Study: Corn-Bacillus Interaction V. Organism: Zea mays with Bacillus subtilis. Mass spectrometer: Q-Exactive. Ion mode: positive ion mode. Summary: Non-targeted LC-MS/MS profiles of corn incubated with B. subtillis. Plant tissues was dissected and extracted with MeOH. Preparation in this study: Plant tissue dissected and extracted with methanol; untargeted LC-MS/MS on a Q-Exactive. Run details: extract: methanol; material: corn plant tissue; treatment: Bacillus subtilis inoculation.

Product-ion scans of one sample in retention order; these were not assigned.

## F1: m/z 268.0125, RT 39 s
m/z  Intensity
88.9910  7
116.9662  15
130.9818  45
155.0015  37
158.9964  11
168.9807  8
173.0122  70
175.0280  18
182.9992  14
186.9913  47
191.0228  12
196.9924  14
201.0069  38
205.0018  25
219.0177  65
226.9901  8
237.0283  14
244.9967  74
246.0000  8
250.9666  12
263.0071  100
264.0104  8

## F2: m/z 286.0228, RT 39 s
m/z  Intensity
116.0706  4
130.9818  9
155.0015  18
157.0172  5
158.9965  6
168.9809  5
173.0121  31
175.0278  9
182.9964  9
186.9914  23
191.0228  5
201.0070  25
205.0019  13
219.0177  44
226.9862  7
230.9814  4
237.0278  11
244.9966  73
246.0003  7
250.9662  4
263.0071  100
264.0107  10

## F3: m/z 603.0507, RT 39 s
m/z  Intensity
155.0014  9
157.0172  8
173.0121  15
175.0277  15
182.9960  7
186.9912  14
201.0068  51
205.0019  7
219.0176  72
220.0210  5
226.9859  8
237.0280  12
244.9966  73
246.0001  7
263.0070  100
264.0103  9
371.0284  7
397.0076  4
415.0181  35
416.0216  7

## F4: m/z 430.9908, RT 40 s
m/z  Intensity
90.9477  34
104.9633  63
122.9739  32
132.9583  24
150.9688  17
158.9740  18
170.9738  54
172.9896  82
184.9531  30
187.0077  21
188.9843  31
198.9686  23
201.0098  29
202.9637  30
216.9795  100
219.0175  60
239.0002  18
242.9586  25
244.9965  51
263.0072  80
266.9946  27
310.9838  27

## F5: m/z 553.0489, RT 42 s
m/z  Intensity
173.0141  17
175.0303  13
197.0146  29
201.0100  29
213.0105  17
215.0225  100
216.0295  11
219.0171  39
233.0332  20
237.0464  12
244.9968  40
263.0111  58
281.0338  35
295.0483  25
299.0475  17
307.0164  12
321.0334  19
325.0285  12
339.0448  15
365.0175  100
366.0270  16
383.0354  14

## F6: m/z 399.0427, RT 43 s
m/z  Intensity
101.0604  14
111.0453  16
129.0558  16
147.0671  17
155.0030  14
159.0523  25
173.0149  22
177.0628  18
186.9911  29
187.0212  16
201.0099  23
203.0427  15
219.0210  44
219.0472  15
231.0115  25
244.9964  58
263.0071  100
281.1484  96
282.1537  33
297.0495  20
354.9943  17
369.0101  21

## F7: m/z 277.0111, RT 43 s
m/z  Intensity
122.9752  8
136.0758  8
139.0026  9
140.9857  34
153.0183  17
158.9965  100
168.9806  12
177.0069  22
182.0150  10
186.9913  95
205.0019  64
210.0072  16
212.9707  17
228.0216  8
230.9811  94
233.0234  38
244.9867  17
248.9917  40
253.9964  10
259.0067  7
262.9980  8
277.0129  15

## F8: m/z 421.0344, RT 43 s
m/z  Intensity
138.0563  9
139.0042  16
139.0404  10
153.0200  14
161.0226  9
166.0498  21
171.0133  12
179.0316  14
189.0134  24
207.0244  37
211.0250  10
218.9909  5
233.0035  100
234.0104  11
234.0398  5
251.0146  21
371.0043  4
379.1470  7

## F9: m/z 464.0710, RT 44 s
m/z  Intensity
140.0715  8
176.0316  31
209.0670  7
233.0531  60
317.7554  4
345.0548  6
420.0831  100
421.0965  19
464.0773  13

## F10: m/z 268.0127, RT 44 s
m/z  Intensity
116.9660  14
121.0650  12
130.9818  41
147.0441  17
148.0473  11
155.0016  28
158.9986  11
173.0122  63
175.0281  18
182.9964  13
186.9913  40
191.0228  12
196.9929  11
201.0070  35
204.1017  16
205.0021  24
205.1051  13
219.0175  51
237.0280  17
244.9967  76
263.0070  100
264.0144  9

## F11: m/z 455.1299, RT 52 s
m/z  Intensity
110.0600  18
138.0550  100
139.0406  15
140.0681  19
152.0727  17
153.0566  14
166.0499  60
171.0650  29
203.0704  29
208.0605  27
216.0690  10
230.0851  15
258.0757  44
259.0632  16
263.0914  46
276.0900  12
286.0752  11
290.1014  19
291.0905  46
304.0851  11
332.0822  12
364.1098  13

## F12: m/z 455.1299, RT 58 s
m/z  Intensity
110.0602  23
138.0549  100
139.0406  15
152.0726  32
157.0508  6
166.0498  59
171.0677  20
203.0730  21
208.0601  41
209.0663  6
258.0756  37
259.0618  6
263.0908  71
276.0892  6
290.1038  32
291.0906  53
292.0940  14
317.0818  15
318.1015  16
332.0805  15
364.1074  7
382.1186  6

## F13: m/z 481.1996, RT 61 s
m/z  Intensity
130.0655  6
140.0685  32
166.0515  6
188.0731  17
259.1203  7
277.0850  5
277.1294  54
278.1355  13
302.1242  26
303.1309  4
319.1515  100
320.1548  24
481.2036  23

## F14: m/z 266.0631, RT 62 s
m/z  Intensity
84.9605  6
89.1075  10
130.0658  4
145.0304  24
166.0499  27
177.0546  100
178.0583  27
179.0340  8
204.1050  6
222.0768  6
266.0625  88

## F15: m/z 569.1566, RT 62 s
m/z  Intensity
130.0661  4
136.0633  6
187.1109  5
188.0729  13
189.0779  4
264.0478  59
265.0540  6
296.0731  100
297.0810  13

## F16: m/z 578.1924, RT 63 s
m/z  Intensity
144.0820  5
146.0602  21
188.0706  100
189.0740  15
205.0974  31
249.0636  4

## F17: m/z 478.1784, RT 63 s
m/z  Intensity
146.0602  22
188.0705  100
189.0741  17
205.0975  29

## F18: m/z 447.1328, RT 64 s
m/z  Intensity
130.0515  9
140.0681  7
146.0600  9
171.0136  6
188.0705  39
189.0764  4
192.0333  8
205.0975  10
215.0524  6
217.0647  14
235.0787  7
243.0483  6
261.0284  5
261.0544  100
262.0573  19
279.0645  39
280.0719  6
316.0649  5
329.1532  6
402.1131  9
430.1066  11
447.1335  17

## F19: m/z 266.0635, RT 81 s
m/z  Intensity
84.9607  9
135.0416  17
147.0441  45
166.0524  16
179.0316  73
190.0505  13
204.1020  100
205.1054  18
219.0211  8
220.9096  8
222.0789  7
237.9108  7
244.8887  4
244.9999  8
266.0629  66

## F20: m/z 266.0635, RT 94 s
m/z  Intensity
81.0708  4
84.9605  7
85.0292  5
135.0437  27
177.0568  5
179.0346  100
180.0365  6
190.0506  21
220.9104  12
237.9106  5

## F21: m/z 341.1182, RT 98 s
m/z  Intensity
105.0182  5
127.0389  5
130.0504  5
150.0551  18
178.0499  100
179.0364  7
179.0557  11
183.1519  5
235.1076  15
279.0976  6

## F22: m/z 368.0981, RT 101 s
m/z  Intensity
119.0506  6
123.0091  4
139.0644  5
140.0704  7
141.0183  5
147.0440  100
148.0474  11
157.0133  5
159.1016  15
169.0132  22
175.0261  4
177.0571  5

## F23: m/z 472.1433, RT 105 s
m/z  Intensity
140.0698  8
147.0452  9
248.0566  8
280.3367  8
358.2765  6
397.7710  8
410.1118  15
439.1087  7
442.1408  38
472.1414  100

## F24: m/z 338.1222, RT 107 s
m/z  Intensity
85.0291  5
97.0291  5
127.0403  19
133.0663  18
143.0317  100
143.0720  16
145.0302  15
145.0513  6
161.0822  5
175.0396  11
177.0547  78
178.0605  4
218.0788  76
219.0853  13
302.1038  4
338.1267  12

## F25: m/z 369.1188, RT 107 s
m/z  Intensity
124.0882  5
145.0285  34
146.0336  5
147.0458  5
177.0547  100
178.0581  13

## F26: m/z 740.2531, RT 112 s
m/z  Intensity
157.0758  15
203.0814  100
204.0879  10
281.1324  9
365.1342  33
366.1439  9

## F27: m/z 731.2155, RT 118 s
m/z  Intensity
150.0550  11
166.0499  19
178.0499  100
179.0533  11
194.0448  20
196.0605  26
212.0553  8

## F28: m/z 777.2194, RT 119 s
m/z  Intensity
110.0599  5
123.0440  5
137.0471  5
153.0544  6
166.0498  90
167.0533  8
181.0368  12
194.0447  100
195.0482  11
196.0603  61
197.0637  6
212.0552  34
224.0553  93
225.0591  13
242.0657  18

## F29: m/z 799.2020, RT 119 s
m/z  Intensity
185.0420  92
186.0456  7
191.0552  16
203.0524  20
231.0475  52
232.0507  4
396.0901  14
426.1006  100
427.1039  21

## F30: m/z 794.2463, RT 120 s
m/z  Intensity
153.0544  5
166.0499  19
181.0368  11
194.0448  20
196.0603  61
197.0637  6
212.0553  11
224.0553  100
225.0591  13
242.0658  51
243.0689  6

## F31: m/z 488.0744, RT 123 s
m/z  Intensity
84.9598  15
98.9753  15
116.9871  11
162.9935  10
219.0180  14
237.0322  12
241.0293  8
266.0380  8
282.0289  19
284.0437  90
285.0465  15
300.0382  100
301.0403  12
302.0542  53
312.0385  13
318.0496  17
322.0231  15
324.0388  65
340.0354  30
342.0498  63
358.0456  14
382.0518  8

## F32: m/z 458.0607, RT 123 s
m/z  Intensity
84.9597  16
98.9754  18
116.9872  10
158.9987  10
162.9936  14
219.0186  11
226.0392  13
237.0287  14
252.0213  11
254.0334  100
255.0410  10
270.0283  57
272.0440  85
273.0480  12
282.0275  11
288.0387  18
292.0123  12
294.0280  93
295.0367  13
310.0245  19
312.0385  85
313.0472  13

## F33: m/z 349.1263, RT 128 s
m/z  Intensity
151.9795  5
181.9900  12
183.9901  6
202.0007  6
209.9848  26
210.9878  10
221.9853  5
228.9515  4
237.9792  5
239.9986  9
240.9981  6
243.9747  14
250.0019  7
255.9903  11
256.9931  6
265.9745  7
266.9773  5
268.0122  10
285.9858  14
309.0057  5
327.0130  7
349.1260  100

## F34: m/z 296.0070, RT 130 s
m/z  Intensity
84.9598  100
102.9703  19
120.9808  8
200.0297  20
201.0379  5
232.9280  6
240.0178  5
246.0349  7
250.9392  4
256.0195  53
274.0300  11
277.9972  11
296.0074  20

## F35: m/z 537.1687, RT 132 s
m/z  Intensity
160.0370  7
192.0630  52
193.0500  11
193.0692  5
220.0581  33
248.0290  6
248.0527  100
249.0562  13
280.0500  5
280.0787  91
281.0821  15
287.0547  18
288.0574  19
289.0605  12

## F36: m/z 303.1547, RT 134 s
m/z  Intensity
86.0974  5
138.0550  77
139.0585  9
170.0836  7
226.0504  5
226.0711  100
227.0749  15

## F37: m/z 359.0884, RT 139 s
m/z  Intensity
86.0966  11
133.0661  7
161.0962  100
162.0997  26
179.1065  21
180.1110  4
197.0809  5
201.1231  11
313.0814  22

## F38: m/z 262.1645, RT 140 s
m/z  Intensity
84.9598  100
85.0294  5
102.9703  26
120.9807  13
166.0498  6

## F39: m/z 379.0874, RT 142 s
m/z  Intensity
83.0105  18
95.0104  54
96.0183  50
97.0261  61
107.0105  8
110.0339  9
111.0417  8
113.0209  54
114.0292  15
125.0210  37
127.0366  34
128.0445  20
139.0366  14
141.0522  59
151.0364  9
156.0395  9
157.0473  48
158.0553  11
169.0472  100
186.0497  11
216.0269  12
379.0875  18

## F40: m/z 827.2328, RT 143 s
m/z  Intensity
95.0103  10
96.0182  12
97.0261  13
113.0209  14
125.0209  10
127.0365  10
128.0445  10
141.0522  12
157.0473  15
158.0550  8
169.0470  21
185.0420  36
186.0495  12
230.0424  11
231.0474  29
246.0372  22
260.0526  8
379.0874  34
380.0911  7
409.0979  100
410.1028  31
440.1162  26

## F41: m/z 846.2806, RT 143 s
m/z  Intensity
95.0105  6
96.0182  9
97.0261  8
113.0209  12
125.0209  7
127.0366  7
128.0446  6
141.0523  10
157.0471  11
158.0553  5
169.0471  16
185.0420  30
186.0490  7
200.0320  4
230.0431  5
231.0476  29
379.0875  100
380.0915  22
410.1054  14

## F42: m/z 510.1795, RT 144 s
m/z  Intensity
93.0335  14
106.0413  9
121.0648  17
125.0597  7
149.0598  40
153.0910  15
177.0547  32
181.0859  31
182.0895  4
193.0318  9
209.0809  100
210.0842  15

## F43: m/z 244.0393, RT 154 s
m/z  Intensity
86.0972  5
179.9968  24
198.0073  100
199.0107  8
216.0183  17
221.0266  5

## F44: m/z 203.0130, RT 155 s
m/z  Intensity
84.9600  5
118.0234  4
127.0283  13
139.9822  8
141.0258  52
150.0312  100
159.0365  7
198.0073  5

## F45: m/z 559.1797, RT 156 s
m/z  Intensity
75.9065  5
84.9201  6
120.0820  7
126.0565  8
140.0700  30
151.0408  6
151.0564  6
171.1511  9
185.0445  7
195.1140  10
201.0397  13
240.8085  7
263.1391  96
264.1452  14
284.9062  7
360.1927  100
361.1949  47
559.1830  56

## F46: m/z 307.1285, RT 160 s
m/z  Intensity
84.9605  8
97.0658  15
110.0611  7
138.0567  8
166.0499  85
167.0556  7
263.1402  4
268.0166  4
307.1272  100

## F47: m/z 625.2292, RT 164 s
m/z  Intensity
155.0831  7
205.0475  100
206.0521  5
229.1547  24
286.1782  5
317.0697  10
331.0853  4
383.2303  19
415.1423  9
428.1480  5
429.1562  5
462.1996  4
625.2264  77

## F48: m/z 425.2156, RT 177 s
m/z  Intensity
87.9629  1
90.9775  5
203.0556  16
220.9369  2
222.9469  2
232.9284  10
245.1515  20
246.1576  3
250.9422  7
265.1441  2
272.7260  1
302.0246  1
380.9017  2
425.2144  100

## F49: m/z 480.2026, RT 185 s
m/z  Intensity
89.0604  6
119.0503  4
121.0662  30
145.0303  13
147.0454  5
149.0616  6
175.0388  31
177.0547  100
178.0605  13
192.0679  7
201.0406  4
201.0575  17
295.1006  21
307.1009  14
312.1283  19
314.1434  5
325.1117  14
432.1859  5

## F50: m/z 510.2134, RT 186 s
m/z  Intensity
89.0602  4
93.0709  4
116.0716  5
121.0647  31
137.0609  7
145.0301  20
147.0458  5
149.0608  5
177.0548  100
178.0597  12
192.0682  12
201.0546  44
202.0587  4
283.1300  6
312.1266  18
314.1404  5
462.1965  5
492.2093  6

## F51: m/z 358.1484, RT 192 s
m/z  Intensity
155.0336  13
206.9320  12
211.0602  16
224.9427  10
255.0838  47
311.1459  100
312.1549  20
358.1479  25

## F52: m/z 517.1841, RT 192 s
m/z  Intensity
80.9486  5
177.0551  7
211.8756  6
256.2826  6
299.0656  7
365.9104  6
366.0426  25
464.9230  7
475.8553  5
512.4705  6
517.1851  100

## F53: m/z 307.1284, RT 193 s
m/z  Intensity
97.0656  6
101.0607  5
115.0768  22
138.0560  9
166.0499  100
167.0552  5
193.0623  7
307.1275  98

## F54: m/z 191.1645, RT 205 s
m/z  Intensity
105.0711  38
105.9642  42
107.9598  26
116.9663  43
123.9654  5
128.0192  75
129.0216  5
133.0648  100
139.9822  59
140.0309  7
146.0312  8
150.0558  5
151.9506  5
161.0598  47
165.0634  62
166.0520  5
167.9648  10
167.9794  78
168.0260  6
168.9785  6
169.9623  5
169.9759  5

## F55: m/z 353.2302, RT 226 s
m/z  Intensity
80.9486  1
81.0704  1
90.9772  1
107.0502  1
119.0501  1
121.0661  4
124.0884  3
147.0441  12
148.0881  2
191.1132  1
211.0774  1
230.1398  11
231.1448  1
251.0767  1
294.2443  1
307.8005  1
308.9045  3
332.1090  3
353.2299  100

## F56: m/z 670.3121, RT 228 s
m/z  Intensity
121.0664  16
201.0574  12
265.0885  8
293.0808  25
297.1144  4
307.0958  48
308.1038  10
323.0965  5
325.1066  100
326.1098  20
351.0870  41
352.0948  11
462.1913  51
463.1944  27

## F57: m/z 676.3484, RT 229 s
m/z  Intensity
93.0706  5
95.0865  6
103.0395  5
115.0795  5
154.8345  5
165.1293  5
170.1001  43
171.1054  7
231.0458  19
237.9881  5
249.1760  5
260.7609  6
272.1183  37
273.1261  8
277.2190  8
400.2626  6
409.2620  6
426.2709  9
529.2943  100
530.3088  32
601.3240  9

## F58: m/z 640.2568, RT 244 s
m/z  Intensity
100.1376  5
147.0449  8
201.0205  6
211.0443  6
255.0298  6
285.0410  7
294.0421  11
312.0495  49
331.8135  5
333.1759  8
346.0429  6
351.1909  32
364.0530  7
369.2005  7
383.1605  7
385.1795  21
511.2231  9
640.2573  100

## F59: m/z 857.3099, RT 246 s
m/z  Intensity
130.0515  8
147.0440  100
148.0495  11
211.0781  7
271.0971  14
283.0185  35
323.0917  19

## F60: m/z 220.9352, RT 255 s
m/z  Intensity
90.9767  100
91.0552  10
119.0491  44
135.0457  17
163.0391  26
163.0757  15
178.1227  45

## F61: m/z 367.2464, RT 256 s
m/z  Intensity
75.9180  4
81.0709  4
90.9773  10
95.0864  5
101.0606  5
127.1536  4
247.9173  5
295.8355  4
367.2455  100

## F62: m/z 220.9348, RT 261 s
m/z  Intensity
90.9767  100
91.0550  14
118.0420  5
119.0492  37
135.0436  17
149.0235  19
163.0391  32
163.0775  15
178.1252  39

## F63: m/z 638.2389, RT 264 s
m/z  Intensity
119.0500  9
121.0657  7
137.0614  17
147.0440  100
148.0484  6
161.0611  6
188.1601  5
201.0565  5
277.0900  17
290.0577  10
305.0799  44
306.0892  15
337.1066  97
338.1110  25
558.1678  4
576.9158  8
